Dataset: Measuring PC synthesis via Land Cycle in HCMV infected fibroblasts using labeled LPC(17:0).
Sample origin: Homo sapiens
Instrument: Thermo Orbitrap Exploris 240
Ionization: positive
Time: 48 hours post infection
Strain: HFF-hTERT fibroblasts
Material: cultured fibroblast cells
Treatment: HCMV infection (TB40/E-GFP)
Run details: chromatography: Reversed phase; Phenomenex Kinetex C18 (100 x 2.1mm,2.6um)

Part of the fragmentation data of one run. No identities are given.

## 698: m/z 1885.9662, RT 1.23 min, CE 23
(1465.5035 1.00) (817.7709 0.84) (885.4805 0.83) (213.2706 0.81) (1175.9121 0.79) (1678.1194 0.77) (1532.6548 0.76) (186.2444 0.71)

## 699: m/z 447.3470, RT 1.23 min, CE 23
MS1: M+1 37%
(202.0658 1.00) (168.2010 0.68) (340.2789 0.66) (389.8098 0.64) (274.0244 0.63) (270.0266 0.63) (87.0026 0.63) (356.9331 0.62)

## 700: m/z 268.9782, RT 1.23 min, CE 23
(97.1126 1.00) (59.9494 0.93) (255.1956 0.90) (84.0095 0.83) (197.7901 0.83) (165.2114 0.79) (71.0704 0.79)

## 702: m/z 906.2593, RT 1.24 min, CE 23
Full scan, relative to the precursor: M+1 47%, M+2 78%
(355.0719 1.00) (429.0882 0.77) (107.9671 0.36) (350.3647 0.35) (442.2925 0.35) (323.1001 0.34) (223.1867 0.31)

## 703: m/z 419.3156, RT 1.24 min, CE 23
(67.9321 1.00) (84.0764 0.98) (89.9695 0.91) (176.1581 0.88) (114.0202 0.87) (207.8365 0.86)

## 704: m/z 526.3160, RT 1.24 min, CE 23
(273.2158 1.00) (163.1338 0.89) (255.8076 0.86) (286.1575 0.84) (86.0608 0.77)

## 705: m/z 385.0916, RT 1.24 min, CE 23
(385.0922 1.00) (220.9907 0.15) (110.0519 0.13) (112.0327 0.13)

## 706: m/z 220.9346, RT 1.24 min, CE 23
(90.9767 1.00) (50.9660 0.21)

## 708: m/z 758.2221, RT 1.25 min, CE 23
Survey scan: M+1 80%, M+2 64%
(299.0615 1.00) (429.0883 0.73) (503.1073 0.65) (355.0696 0.53) (359.0287 0.52) (415.0361 0.47) (281.0510 0.31) (239.0947 0.23)
(221.0846 0.16) (225.0429 0.13) (167.0554 0.11) (341.0186 0.09) (295.1028 0.08) (758.2198 0.06)

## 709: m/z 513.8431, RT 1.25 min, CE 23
(109.9239 1.00) (425.3766 0.95) (172.0703 0.89) (213.8972 0.89) (175.1473 0.83) (72.9927 0.83)

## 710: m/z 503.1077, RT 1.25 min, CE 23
(299.0618 1.00) (415.0370 0.89) (149.0451 0.47) (444.7949 0.38) (281.0865 0.37) (281.0512 0.34) (159.9772 0.31) (331.6519 0.30)
(57.9262 0.29) (71.9720 0.29) (392.0460 0.29) (59.9802 0.27) (257.7149 0.27)

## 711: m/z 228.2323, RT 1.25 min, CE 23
(228.2319 1.00) (136.6355 0.19) (95.7508 0.19) (100.7852 0.19) (163.4599 0.19) (154.1131 0.19) (149.1666 0.18) (157.7950 0.18)
(178.7278 0.17)

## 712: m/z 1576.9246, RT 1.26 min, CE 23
(1305.1064 1.00) (816.7548 0.99) (431.0287 0.94) (1488.0094 0.86) (1424.6406 0.86) (1261.2977 0.83) (1386.2965 0.83) (326.8670 0.82)
(591.0657 0.80) (270.4186 0.76)

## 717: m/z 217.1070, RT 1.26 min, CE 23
(217.1064 1.00) (155.0703 0.53) (69.0018 0.25) (173.1853 0.25) (202.8516 0.23) (127.9857 0.23) (185.0974 0.23)

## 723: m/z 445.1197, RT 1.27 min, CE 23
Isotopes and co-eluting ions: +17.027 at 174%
(359.0287 1.00) (429.0897 0.50) (341.0182 0.36) (56.9504 0.35) (118.9559 0.33) (56.0413 0.32) (406.0108 0.32) (189.1263 0.31)
(154.9483 0.30)

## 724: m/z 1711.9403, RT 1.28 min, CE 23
(151.1130 1.00) (346.9457 0.96) (1431.7202 0.93) (270.9202 0.91) (319.7519 0.91) (183.0704 0.91) (482.5297 0.87) (243.2994 0.87)
(486.3163 0.86) (432.2426 0.86) (370.4172 0.83) (1632.7611 0.82) (456.8188 0.81) (242.4932 0.80)

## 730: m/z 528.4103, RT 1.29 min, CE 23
(156.1257 1.00) (202.2341 0.86) (69.0605 0.80) (402.8823 0.79) (72.0366 0.77) (163.9653 0.77) (63.9047 0.75)

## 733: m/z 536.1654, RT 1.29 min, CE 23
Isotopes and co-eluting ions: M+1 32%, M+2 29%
(299.0615 1.00) (281.0520 0.59) (415.0377 0.32) (238.7515 0.25) (145.0879 0.24) (324.8617 0.24) (122.9357 0.23) (127.0823 0.22)
(386.1035 0.22) (151.1071 0.21)

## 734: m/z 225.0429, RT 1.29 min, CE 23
(225.0429 1.00) (135.1509 0.33) (215.0852 0.31) (171.9942 0.26) (54.9838 0.26) (202.2581 0.24)

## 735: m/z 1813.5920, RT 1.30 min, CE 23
(1660.6910 1.00) (856.3235 0.86) (642.0991 0.85) (154.0845 0.84) (561.0776 0.83) (157.9582 0.82) (433.2371 0.80) (781.7628 0.79)
(237.1859 0.78) (432.8846 0.75)

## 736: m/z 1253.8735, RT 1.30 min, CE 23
(331.4022 1.00) (705.4531 0.92) (133.8343 0.92) (178.9368 0.86) (716.5119 0.84) (940.7398 0.80)

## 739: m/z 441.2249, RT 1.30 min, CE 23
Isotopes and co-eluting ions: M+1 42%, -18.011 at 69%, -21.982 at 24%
(441.2244 1.00) (202.0657 0.07) (385.6949 0.05) (150.1098 0.05) (330.2703 0.05) (127.0574 0.05) (344.6593 0.05) (73.8988 0.04)

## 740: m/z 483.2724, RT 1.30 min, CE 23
(96.8604 1.00) (59.9896 0.98) (210.8627 0.95) (373.8319 0.88) (103.0418 0.83)

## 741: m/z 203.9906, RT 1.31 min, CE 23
(203.9906 1.00) (79.9690 0.13)

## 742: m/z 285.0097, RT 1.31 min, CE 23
(77.9704 1.00) (253.0111 0.95) (209.2089 0.94) (62.0464 0.92) (170.1674 0.86) (86.0589 0.83) (82.9005 0.82)

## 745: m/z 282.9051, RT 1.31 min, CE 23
(146.6163 1.00) (86.8101 0.97) (52.4498 0.91) (98.4333 0.89) (103.0971 0.85) (146.2951 0.84) (83.2058 0.82) (71.2239 0.74)

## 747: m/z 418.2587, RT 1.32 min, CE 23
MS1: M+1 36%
(325.3153 1.00) (217.9574 0.98) (323.3064 0.97) (102.0915 0.82)

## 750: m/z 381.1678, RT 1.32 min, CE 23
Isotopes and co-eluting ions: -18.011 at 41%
(381.1673 1.00) (312.8609 0.08) (235.0903 0.07) (250.2764 0.07) (140.1703 0.06) (66.9855 0.06)

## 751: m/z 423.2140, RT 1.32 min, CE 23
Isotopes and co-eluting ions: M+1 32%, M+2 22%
(423.2132 1.00) (66.8878 0.08) (199.1991 0.07) (216.9196 0.07) (297.2392 0.07) (96.1033 0.06)

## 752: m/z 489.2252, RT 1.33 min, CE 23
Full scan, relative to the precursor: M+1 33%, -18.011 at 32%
(489.2248 1.00) (225.7428 0.08) (247.9478 0.08) (64.0527 0.06)

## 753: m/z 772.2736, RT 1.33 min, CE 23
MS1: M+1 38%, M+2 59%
(283.3302 1.00) (471.0608 0.91) (391.1078 0.91) (268.7959 0.89) (438.0894 0.83) (386.1134 0.78) (238.1366 0.77)

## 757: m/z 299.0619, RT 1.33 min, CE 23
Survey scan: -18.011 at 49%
(299.0614 1.00) (276.9566 0.49) (124.9688 0.35) (60.0121 0.33) (110.0699 0.31)

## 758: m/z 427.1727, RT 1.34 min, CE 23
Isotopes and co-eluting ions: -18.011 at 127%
(203.0853 1.00) (427.1742 0.91) (84.9910 0.20) (322.7133 0.19) (136.8916 0.19)

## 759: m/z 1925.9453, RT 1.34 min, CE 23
(277.7619 1.00) (652.3688 0.95) (686.5373 0.88) (197.2430 0.88) (200.2543 0.85) (278.2543 0.82) (367.0273 0.81) (163.2992 0.80)

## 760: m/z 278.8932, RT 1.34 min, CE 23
(54.9767 1.00) (64.9829 0.96) (55.9069 0.89)

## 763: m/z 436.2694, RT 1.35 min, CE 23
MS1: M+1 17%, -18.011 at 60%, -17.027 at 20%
(282.9283 1.00) (289.3414 0.97) (103.8520 0.82) (434.2398 0.78) (50.0013 0.76)

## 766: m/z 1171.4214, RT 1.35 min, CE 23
(473.1468 1.00) (198.8550 0.90) (551.6653 0.85) (311.8604 0.79)

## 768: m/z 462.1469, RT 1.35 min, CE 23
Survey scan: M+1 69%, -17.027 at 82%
(127.0668 1.00) (132.2714 0.90) (175.7408 0.89) (64.5502 0.87) (51.9505 0.86) (95.2447 0.84) (64.4530 0.83) (73.3655 0.81)
(236.3460 0.75) (114.2508 0.72) (83.8811 0.72)

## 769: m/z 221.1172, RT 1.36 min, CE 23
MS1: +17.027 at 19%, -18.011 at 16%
(221.1173 1.00) (90.9768 0.27) (202.0654 0.10) (108.8760 0.06) (127.8916 0.06)

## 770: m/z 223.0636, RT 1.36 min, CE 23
(223.0637 1.00) (65.9543 0.13) (84.0164 0.11) (173.2087 0.11) (203.0288 0.10)

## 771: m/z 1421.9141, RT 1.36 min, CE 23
(871.8530 1.00) (163.1563 0.88) (1249.9236 0.86) (961.0559 0.85) (337.3411 0.84) (311.1023 0.83) (303.0748 0.78) (271.7885 0.77)
(234.0359 0.69)

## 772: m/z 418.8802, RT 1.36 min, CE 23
(350.8912 1.00) (134.9959 0.98) (395.1352 0.94) (321.0012 0.84) (151.9965 0.77)

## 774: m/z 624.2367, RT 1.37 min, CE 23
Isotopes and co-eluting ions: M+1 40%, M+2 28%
(159.4011 1.00) (98.5031 0.95) (581.5054 0.94) (99.3942 0.91) (144.4311 0.90) (173.3595 0.89) (184.5992 0.88) (95.0629 0.85)
(94.3585 0.80)

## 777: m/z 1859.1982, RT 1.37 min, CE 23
(250.9856 1.00) (1735.8389 0.98) (835.6155 0.90) (166.9033 0.90) (751.0591 0.88) (173.2284 0.86) (641.3181 0.84) (262.6397 0.83)
(951.3995 0.81) (355.6795 0.81) (225.1935 0.75)

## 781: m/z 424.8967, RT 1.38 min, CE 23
(269.9100 1.00) (212.7610 0.90) (239.9755 0.89) (241.1810 0.86) (322.1321 0.86) (358.4177 0.82) (58.8933 0.79) (104.9591 0.78)
(325.2057 0.74)

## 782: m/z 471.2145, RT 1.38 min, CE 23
(471.2153 1.00) (289.7688 0.33) (138.9294 0.30) (104.0426 0.28)

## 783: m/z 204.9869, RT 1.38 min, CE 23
(204.9868 1.00) (72.9190 0.10) (50.9631 0.10)

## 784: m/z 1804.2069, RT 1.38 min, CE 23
(160.5343 1.00) (291.1780 1.00) (178.7563 0.98) (965.7445 0.93) (318.1456 0.91) (771.3739 0.87)

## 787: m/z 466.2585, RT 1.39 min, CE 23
(195.9156 1.00) (162.9672 0.91) (109.8507 0.88) (95.0315 0.80)

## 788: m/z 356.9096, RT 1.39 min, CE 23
(287.0070 1.00) (285.0088 0.71) (59.9055 0.66) (302.8532 0.62) (83.9913 0.62) (349.0374 0.61) (62.9683 0.60)

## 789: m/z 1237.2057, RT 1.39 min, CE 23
(1064.1691 1.00) (257.2714 0.98) (164.8658 0.91) (360.1021 0.85) (359.8109 0.83)

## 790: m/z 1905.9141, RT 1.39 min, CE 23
(518.9237 1.00) (493.7639 0.98) (818.1428 0.97) (399.4466 0.95) (253.4067 0.94) (789.4465 0.93) (537.5800 0.92) (433.1443 0.84)
(173.9254 0.83)

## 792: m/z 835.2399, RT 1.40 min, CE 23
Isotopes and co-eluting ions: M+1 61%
(357.0682 1.00) (107.9670 0.95) (264.2769 0.94) (566.8110 0.90) (710.8683 0.90) (310.7545 0.86) (380.7301 0.83) (620.6526 0.81)
(107.8508 0.75)

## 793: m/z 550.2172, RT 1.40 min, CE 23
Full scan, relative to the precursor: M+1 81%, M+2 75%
(125.0193 1.00) (358.0202 0.94) (222.9122 0.88) (392.0334 0.85) (297.7013 0.84) (306.6801 0.83) (65.9098 0.77)

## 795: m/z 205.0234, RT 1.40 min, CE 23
(205.0232 1.00) (88.9782 0.17) (193.8829 0.11) (185.9580 0.10)

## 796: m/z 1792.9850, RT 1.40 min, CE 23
(1602.4517 1.00) (239.1766 0.93) (244.7217 0.83) (750.5798 0.74) (401.7581 0.72)

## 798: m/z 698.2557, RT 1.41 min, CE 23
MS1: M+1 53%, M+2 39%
(295.1030 1.00) (369.1217 0.98) (239.0944 0.71) (221.0844 0.70) (421.8190 0.64) (103.8693 0.61) (281.0511 0.60) (454.2298 0.55)
(104.0381 0.45)

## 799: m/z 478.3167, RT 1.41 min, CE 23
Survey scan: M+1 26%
(389.4850 1.00) (76.6169 0.96) (134.9427 0.96) (62.4434 0.93) (245.8354 0.90) (154.4836 0.89) (61.2083 0.88) (62.7090 0.87)
(95.7967 0.86) (130.7522 0.85) (177.9801 0.85) (56.2814 0.84) (57.8689 0.82)

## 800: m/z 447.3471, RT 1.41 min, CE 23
(235.1705 1.00) (111.0480 0.96) (271.3184 0.83) (56.0681 0.81)

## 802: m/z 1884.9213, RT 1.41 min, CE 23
(150.9353 1.00) (1762.0743 0.93) (1330.1196 0.90) (1197.2850 0.88) (388.9471 0.88) (754.6941 0.86) (541.7942 0.85) (398.0614 0.81)
(257.9718 0.77) (284.0112 0.77) (374.7019 0.75) (243.7650 0.73) (346.3663 0.72)

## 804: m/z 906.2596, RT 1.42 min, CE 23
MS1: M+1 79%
(429.0906 1.00) (761.1948 0.85) (236.8727 0.81) (102.7193 0.75) (300.4691 0.74) (119.1945 0.74) (126.2748 0.73) (364.4530 0.73)

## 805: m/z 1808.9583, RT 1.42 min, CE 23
(179.9907 1.00) (469.6398 0.94) (193.6531 0.91) (522.4197 0.88) (188.8345 0.85) (388.5327 0.85)

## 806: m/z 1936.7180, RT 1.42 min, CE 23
(202.0656 1.00) (1319.2300 0.81) (273.0321 0.74) (263.5749 0.66) (1924.3232 0.62) (913.7924 0.62) (600.8925 0.59) (213.9114 0.59)
(164.7677 0.58) (231.7844 0.58) (343.2308 0.58) (204.7752 0.56) (222.8251 0.55)

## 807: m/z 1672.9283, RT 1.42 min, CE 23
(191.1910 1.00) (886.7260 0.86) (707.5793 0.85) (173.9788 0.82) (201.2323 0.81) (242.9767 0.78) (280.6980 0.77) (205.7475 0.76)
(457.1769 0.74) (157.5418 0.72)

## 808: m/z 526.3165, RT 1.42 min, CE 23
(472.3347 1.00) (197.1247 1.00) (122.8643 0.97) (258.9705 0.96) (220.9968 0.88) (392.2179 0.88) (61.0694 0.87) (332.2330 0.82)

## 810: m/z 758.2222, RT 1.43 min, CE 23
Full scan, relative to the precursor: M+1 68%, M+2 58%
(299.0616 1.00) (429.0883 0.57) (503.1077 0.51) (355.0703 0.44) (359.0289 0.39) (415.0368 0.34) (281.0507 0.32) (239.0954 0.18)
(221.0846 0.14) (167.0551 0.09) (225.0432 0.09) (149.0451 0.08) (341.0183 0.08) (80.9479 0.08)

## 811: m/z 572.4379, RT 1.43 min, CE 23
(203.0852 1.00) (93.1234 0.26) (383.0631 0.24) (238.9132 0.22) (150.9626 0.21) (80.0333 0.20) (472.7666 0.20) (303.9665 0.20)
(404.0504 0.19) (229.1425 0.19)

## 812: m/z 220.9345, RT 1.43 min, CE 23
(90.9767 1.00) (85.5528 0.53) (174.8321 0.51) (67.7366 0.48) (52.8495 0.47) (117.6764 0.46) (50.5782 0.44) (72.7578 0.43)

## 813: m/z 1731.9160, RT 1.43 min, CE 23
(202.0886 1.00) (646.6889 0.67) (1533.5448 0.65) (602.2539 0.58) (1013.3844 0.57) (897.9757 0.57) (206.0783 0.54) (239.7516 0.54)
(210.6518 0.53)

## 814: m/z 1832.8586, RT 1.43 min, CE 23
(633.5218 1.00) (479.5560 0.92) (156.6007 0.92) (1228.9196 0.90) (1051.3817 0.88) (430.3060 0.84) (639.0613 0.81) (264.8672 0.78)

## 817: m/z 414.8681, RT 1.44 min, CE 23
(296.1074 1.00) (184.9842 0.96) (110.0456 0.95) (411.8667 0.95) (52.0224 0.90) (159.9343 0.89) (89.0592 0.89) (225.7566 0.89)
(72.0285 0.84) (164.9391 0.83)

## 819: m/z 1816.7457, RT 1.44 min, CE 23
(380.9251 1.00) (316.7725 0.86) (316.6027 0.85) (181.5343 0.82) (751.3304 0.79)

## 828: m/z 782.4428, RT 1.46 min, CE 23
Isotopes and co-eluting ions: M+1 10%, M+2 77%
(432.6936 1.00) (430.6968 0.88) (548.6107 0.81) (490.6520 0.75) (550.6078 0.45) (488.6548 0.44) (372.7383 0.35) (434.6902 0.30)
(256.8205 0.30) (374.7354 0.29) (546.6148 0.25) (608.5656 0.25) (606.5700 0.22) (314.7796 0.19)

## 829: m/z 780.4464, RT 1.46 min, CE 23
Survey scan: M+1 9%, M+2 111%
(430.6964 1.00) (488.6552 0.57) (546.6138 0.53) (548.6107 0.48) (432.6934 0.45) (490.6523 0.41) (606.5696 0.33) (428.7003 0.29)
(372.7382 0.26) (256.8203 0.18) (604.5702 0.18) (254.8238 0.16) (314.7793 0.13) (374.7355 0.11)

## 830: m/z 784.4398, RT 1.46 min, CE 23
(432.6933 1.00) (550.6073 0.74) (434.6902 0.64) (490.6517 0.63) (430.6965 0.47) (548.6104 0.43) (374.7350 0.34) (256.8206 0.30)
(608.5652 0.29) (552.6042 0.25) (258.8177 0.20) (610.5604 0.19) (488.6556 0.18) (372.7375 0.17)

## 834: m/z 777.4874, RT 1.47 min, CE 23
(488.6561 1.00) (428.6992 0.76) (430.6971 0.69) (546.6141 0.66) (486.6601 0.38) (164.8737 0.26) (691.2288 0.26) (464.8179 0.24)
(83.9737 0.24) (539.7665 0.24) (771.3418 0.24) (394.4109 0.23) (285.9920 0.23) (150.1128 0.23)

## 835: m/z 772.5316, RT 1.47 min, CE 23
(97.8320 1.00) (295.1032 0.98) (118.3065 0.93) (130.8193 0.90) (463.7014 0.85) (84.7555 0.84) (105.0075 0.79) (122.7340 0.78)

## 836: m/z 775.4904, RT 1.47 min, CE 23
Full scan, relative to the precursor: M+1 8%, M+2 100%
(486.6581 1.00) (428.6985 0.84) (724.6130 0.47) (140.8915 0.46) (266.8848 0.46) (660.5057 0.43) (146.9582 0.42) (569.5624 0.42)
(331.0537 0.41) (413.4655 0.41) (569.6896 0.41) (120.1061 0.40) (94.9646 0.40) (749.6057 0.39)

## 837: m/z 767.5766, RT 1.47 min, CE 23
(723.0819 1.00) (87.8360 0.95) (123.7537 0.94) (80.5218 0.92) (136.8463 0.91) (343.5245 0.88) (118.1253 0.86)

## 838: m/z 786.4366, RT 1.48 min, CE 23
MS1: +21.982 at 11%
(434.6909 1.00) (432.6936 0.85) (550.6075 0.62) (552.6053 0.53) (436.6867 0.40) (374.7346 0.33) (490.6516 0.29) (258.8168 0.29)
(610.5629 0.26) (256.8211 0.24) (376.7332 0.23) (316.7766 0.19) (430.6976 0.18) (548.6121 0.17)

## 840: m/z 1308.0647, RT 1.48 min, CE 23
(782.4412 1.00) (784.4388 0.71) (780.4442 0.65) (778.4473 0.20) (958.3146 0.17) (786.4353 0.14) (956.3192 0.11) (666.5247 0.05)
(1014.2748 0.04) (664.5283 0.04) (960.3105 0.03) (788.4366 0.03) (1018.2636 0.03) (954.3199 0.03)

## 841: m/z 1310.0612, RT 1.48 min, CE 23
(784.4390 1.00) (782.4417 0.88) (786.4359 0.48) (780.4454 0.37) (960.3100 0.14) (958.3116 0.13) (778.4478 0.08) (788.4337 0.06)
(666.5250 0.06) (956.3161 0.06) (664.5275 0.04) (668.5242 0.04) (962.3091 0.04) (1016.2789 0.03)

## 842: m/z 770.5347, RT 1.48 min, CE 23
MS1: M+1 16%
(349.9848 1.00) (382.7744 0.83) (655.7056 0.82) (604.1594 0.75)

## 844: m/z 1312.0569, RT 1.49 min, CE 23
(784.4389 1.00) (786.4358 0.75) (782.4418 0.55) (788.4323 0.28) (780.4431 0.20) (960.3107 0.13) (962.3074 0.13) (668.5220 0.06)
(958.3177 0.06) (1020.2708 0.04) (778.4506 0.04) (964.3085 0.04) (1018.2786 0.03) (782.5365 0.03)

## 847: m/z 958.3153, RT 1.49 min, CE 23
(666.5243 1.00) (548.6109 0.94) (664.5269 0.71) (550.6073 0.62) (606.5705 0.54) (608.5666 0.47) (784.4409 0.42) (490.6523 0.38)
(782.4416 0.37) (432.6940 0.37) (546.6161 0.34) (668.5229 0.33) (430.6977 0.32) (724.4830 0.26)

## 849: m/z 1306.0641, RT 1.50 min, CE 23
(780.4446 1.00) (782.4413 0.92) (778.4477 0.34) (784.4383 0.23) (956.3188 0.18) (954.3190 0.09) (958.3162 0.09) (776.4515 0.05)
(1014.2746 0.04) (786.4393 0.04) (664.5272 0.03) (662.5313 0.03) (666.5231 0.03) (1012.2867 0.03)

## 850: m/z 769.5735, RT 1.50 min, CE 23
(194.8231 1.00) (509.5926 0.99) (434.8979 0.99) (581.6959 0.98) (408.4244 0.89) (623.4770 0.89) (196.1175 0.85)

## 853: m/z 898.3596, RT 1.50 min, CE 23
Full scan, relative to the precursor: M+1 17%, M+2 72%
(548.6108 1.00) (606.5699 0.65) (546.6154 0.63) (430.6974 0.62) (488.6542 0.52) (782.4438 0.48) (432.6941 0.47) (664.5279 0.46)
(608.5665 0.45) (550.6056 0.37) (780.4433 0.32) (604.5693 0.31) (490.6515 0.31) (666.5266 0.30)

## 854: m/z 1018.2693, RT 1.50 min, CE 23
(666.5242 1.00) (550.6079 0.82) (668.5239 0.78) (784.4398 0.71) (548.6113 0.63) (608.5644 0.62) (664.5298 0.62) (782.4435 0.45)
(726.4809 0.44) (606.5666 0.38) (786.4390 0.36) (552.6045 0.35) (490.6514 0.33) (610.5638 0.30)

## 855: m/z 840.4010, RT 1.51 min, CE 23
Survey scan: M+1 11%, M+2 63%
(782.4435 1.00) (548.6093 0.88) (780.4467 0.81) (432.6939 0.72) (784.4405 0.69) (430.6967 0.59) (254.8237 0.47) (256.8214 0.47)
(490.6541 0.45) (138.9063 0.41) (606.5701 0.40) (550.6093 0.31) (546.6152 0.29) (258.8179 0.26)

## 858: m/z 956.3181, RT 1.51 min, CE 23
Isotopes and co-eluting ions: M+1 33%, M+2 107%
(664.5273 1.00) (548.6107 0.92) (546.6139 0.69) (606.5688 0.58) (666.5249 0.56) (782.4431 0.51) (488.6546 0.34) (490.6529 0.34)
(608.5684 0.32) (662.5307 0.31) (430.6978 0.28) (780.4462 0.27) (550.6082 0.24) (722.4872 0.23)
